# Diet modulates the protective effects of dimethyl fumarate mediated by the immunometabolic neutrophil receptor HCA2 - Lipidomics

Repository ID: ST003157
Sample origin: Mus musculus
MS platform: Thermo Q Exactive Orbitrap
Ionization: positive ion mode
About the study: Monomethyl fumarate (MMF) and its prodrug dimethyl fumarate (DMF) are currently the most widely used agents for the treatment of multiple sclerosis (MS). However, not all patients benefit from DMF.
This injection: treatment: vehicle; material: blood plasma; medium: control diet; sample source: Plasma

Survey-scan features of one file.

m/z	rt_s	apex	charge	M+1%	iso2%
651.532	556	4.1e6	-	-	-
2326.702	556	4.1e6	-	-	-
1619.185	556	3.9e6	-	-	-
1958.397	556	3.4e6	-	-	-
2325.191	556	3.3e6	1	85	59
1563.624	556	3.0e6	-	-	-
2350.705	556	2.4e6	-	-	-
822.539	556	2.3e6	-	-	-
1585.614	556	2.2e6	2	96	-
1973.394	556	1.3e6	-	-	-
1550.116	560	1.0e7	1	116	-
816.590	560	8.3e6	1	60	-
1579.150	560	7.8e6	-	-	-
1577.136	560	6.0e6	2	118	-
1604.165	560	5.6e6	1	82	-
1185.345	560	5.4e6	2	152	-
577.520	560	4.3e6	-	-	-
1174.859	560	3.9e6	-	-	-
1198.856	560	2.6e6	-	-	-
854.572	560	2.5e6	-	-	-
1614.143	560	2.4e6	1	86	-
1587.116	560	2.4e6	-	-	-
703.578	560	1.6e6	-	-	-
717.591	563	9.4e6	1	40	-
846.598	563	6.7e6	1	55	-
874.556	563	4.7e6	-	-	-
848.538	563	4.1e6	-	-	-
1546.073	563	3.1e6	-	-	-
842.628	566	4.5e6	1	56	-
818.566	569	2.9e6	-	-	-
690.541	569	1.2e6	-	-	-
575.502	572	1.0e7	1	46	-
1535.171	572	9.9e6	1	151	-
1549.191	572	7.9e6	-	-	-
1587.207	572	6.7e6	1	72	-
1469.127	572	5.7e6	-	-	-
753.705	572	4.6e6	-	-	-
1573.197	572	3.2e6	-	-	-
1668.106	572	1.3e6	-	-	-
2678.705	575	6.2e6	1	87	-
